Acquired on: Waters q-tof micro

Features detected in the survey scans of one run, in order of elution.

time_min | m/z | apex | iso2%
9.72 | 566.895 | 4.7e2 | -
9.72 | 243.940 | 6.2e2 | -
9.72 | 736.535 | 4.7e2 | -
9.72 | 239.148 | 1.1e3 | -
9.72 | 702.411 | 6.4e2 | -
9.72 | 723.500 | 6.1e2 | -
9.72 | 265.187 | 4.5e2 | -
9.73 | 304.297 | 7.0e2 | -
9.73 | 770.838 | 6.3e2 | -
9.73 | 150.127 | 4.8e2 | -
9.73 | 165.021 | 4.7e2 | -
9.73 | 707.488 | 1.0e3 | -
9.74 | 283.175 | 8.4e2 | -
9.74 | 468.390 | 5.9e2 | -
9.74 | 570.448 | 5.7e2 | -
9.74 | 194.888 | 6.1e2 | -
9.74 | 321.315 | 5.6e2 | -
9.74 | 240.235 | 4.8e2 | -
9.74 | 269.966 | 8.3e2 | -
9.74 | 243.944 | 6.4e2 | -
9.74 | 658.505 | 5.0e2 | -
9.74 | 319.291 | 5.0e2 | -
9.75 | 133.068 | 1.1e3 | -
9.75 | 413.270 | 6.4e2 | -
9.75 | 164.145 | 6.8e2 | -
9.75 | 665.460 | 5.3e2 | -
9.75 | 637.466 | 4.5e2 | -
9.76 | 133.085 | 7.7e2 | -
9.76 | 600.466 | 6.6e2 | -
9.76 | 327.202 | 5.2e2 | -
9.76 | 634.874 | 5.0e2 | -
9.76 | 227.958 | 5.0e2 | -
9.76 | 701.401 | 5.4e2 | -
9.76 | 658.518 | 5.0e2 | -
9.77 | 723.531 | 5.8e2 | -
9.77 | 686.439 | 5.8e2 | -
9.77 | 283.178 | 8.1e2 | -
9.77 | 482.403 | 7.5e2 | -
9.77 | 150.026 | 7.2e2 | -
9.77 | 393.305 | 6.0e2 | -
9.77 | 614.482 | 5.7e2 | -
9.77 | 376.318 | 4.9e2 | -
9.77 | 702.401 | 4.5e2 | -
9.78 | 708.506 | 1.1e3 | -
9.78 | 269.969 | 1.0e3 | -
9.78 | 198.957 | 7.6e2 | -
9.78 | 339.343 | 6.9e2 | -
9.78 | 240.231 | 6.5e2 | -
9.78 | 216.925 | 5.2e2 | -
9.78 | 279.096 | 8.6e2 | -
9.78 | 165.019 | 7.1e2 | -
9.78 | 122.982 | 6.4e2 | -
9.78 | 360.326 | 6.3e2 | -
9.78 | 220.934 | 5.9e2 | -
9.79 | 570.456 | 7.2e2 | -
9.79 | 243.944 | 7.2e2 | -
9.79 | 129.056 | 6.2e2 | -
9.79 | 707.497 | 1.2e3 | -
9.80 | 702.413 | 7.0e2 | -
9.81 | 164.142 | 6.6e2 | -
9.81 | 377.324 | 5.7e2 | -
9.81 | 219.180 | 1.1e3 | -
9.81 | 393.295 | 7.8e2 | -
9.81 | 279.092 | 7.3e2 | -
9.81 | 512.422 | 4.7e2 | -
9.81 | 288.924 | 1.0e3 | -
9.81 | 708.494 | 6.4e2 | -
9.81 | 665.455 | 6.3e2 | -
9.81 | 496.413 | 4.5e2 | -
9.82 | 130.157 | 9.6e2 | -
9.82 | 498.902 | 5.8e2 | -
9.83 | 526.428 | 8.1e2 | -
9.83 | 736.543 | 5.5e2 | -
9.83 | 162.007 | 4.6e2 | -
9.83 | 283.178 | 1.0e3 | -
9.84 | 177.108 | 8.3e2 | -
9.85 | 288.919 | 1.0e3 | -
9.85 | 570.449 | 7.6e2 | -
9.85 | 327.197 | 5.9e2 | -
9.85 | 556.435 | 5.7e2 | -
9.85 | 685.438 | 1.2e3 | -
9.85 | 243.944 | 8.1e2 | -
9.85 | 279.092 | 6.5e2 | -
9.86 | 133.085 | 8.6e2 | -
9.86 | 377.325 | 6.0e2 | -
9.86 | 239.158 | 7.5e2 | -
9.86 | 447.900 | 5.4e2 | -
9.86 | 570.459 | 7.9e2 | -
9.86 | 665.455 | 7.7e2 | -
9.86 | 498.893 | 4.7e2 | -
9.86 | 183.038 | 4.6e2 | -
9.87 | 702.861 | 5.8e2 | -
9.87 | 194.886 | 4.6e2 | -
9.87 | 708.526 | 6.2e2 | -
9.87 | 496.418 | 4.6e2 | -
9.87 | 302.143 | 4.5e2 | -
9.88 | 365.278 | 7.1e2 | -
9.88 | 283.172 | 6.9e2 | -
9.88 | 97.075 | 5.9e2 | -
9.88 | 177.110 | 5.5e2 | -
9.88 | 288.923 | 8.6e2 | -
9.88 | 615.471 | 6.7e2 | -
9.88 | 181.028 | 5.4e2 | -
9.88 | 178.158 | 5.0e2 | -
9.89 | 360.321 | 6.1e2 | -
9.89 | 219.175 | 8.0e2 | -
9.89 | 566.893 | 7.2e2 | -
9.89 | 482.405 | 6.7e2 | -
9.90 | 283.176 | 1.1e3 | -
9.90 | 708.502 | 7.4e2 | -
9.90 | 304.305 | 6.6e2 | -
9.90 | 241.002 | 5.3e2 | -
9.90 | 233.917 | 5.2e2 | -
9.90 | 219.178 | 9.3e2 | -
9.90 | 570.459 | 7.0e2 | -
9.90 | 217.106 | 6.9e2 | -
9.90 | 129.056 | 6.1e2 | -
9.90 | 166.013 | 4.7e2 | -
9.90 | 665.460 | 7.6e2 | -
9.91 | 685.427 | 9.2e2 | -
9.91 | 496.424 | 5.1e2 | -
9.91 | 241.007 | 6.4e2 | -
9.91 | 240.230 | 5.2e2 | -
9.91 | 288.930 | 9.8e2 | -
9.92 | 288.918 | 8.1e2 | -
9.92 | 566.886 | 7.6e2 | -
9.92 | 227.955 | 6.3e2 | -
9.92 | 377.325 | 5.9e2 | -
9.92 | 685.468 | 5.9e2 | -
9.92 | 243.941 | 5.8e2 | -
9.92 | 365.283 | 4.5e2 | -
9.92 | 634.874 | 5.5e2 | -
9.92 | 702.414 | 4.5e2 | -
9.92 | 394.327 | 7.6e2 | -
9.92 | 221.119 | 5.3e2 | -
9.93 | 723.512 | 8.9e2 | -
9.93 | 90.984 | 8.0e2 | -
9.93 | 136.114 | 6.3e2 | -
9.93 | 413.269 | 5.2e2 | -
9.93 | 681.482 | 4.8e2 | -
9.93 | 319.295 | 4.6e2 | -
9.93 | 241.003 | 6.8e2 | -
9.93 | 130.969 | 5.5e2 | -
9.93 | 376.318 | 4.6e2 | -
9.94 | 198.960 | 5.2e2 | -
9.95 | 393.301 | 8.2e2 | -
9.95 | 267.969 | 8.2e2 | -
9.95 | 570.459 | 7.6e2 | -
9.95 | 129.053 | 4.7e2 | -
9.95 | 145.019 | 4.5e2 | -
9.95 | 665.463 | 6.6e2 | -
9.95 | 413.268 | 6.0e2 | -
9.95 | 321.317 | 4.7e2 | -
9.96 | 133.086 | 9.1e2 | -
9.96 | 512.419 | 7.3e2 | -
9.96 | 770.850 | 6.4e2 | -
9.96 | 241.005 | 6.2e2 | -
9.96 | 243.937 | 5.5e2 | -
9.96 | 239.160 | 4.6e2 | -
9.96 | 498.907 | 5.5e2 | -
9.96 | 437.180 | 4.9e2 | -
9.97 | 269.966 | 1.1e3 | -
9.97 | 468.392 | 4.5e2 | -
9.97 | 723.537 | 5.2e2 | -
9.97 | 407.344 | 4.9e2 | -
9.98 | 634.875 | 5.3e2 | -
9.98 | 708.509 | 8.6e2 | -
9.98 | 279.092 | 7.7e2 | -
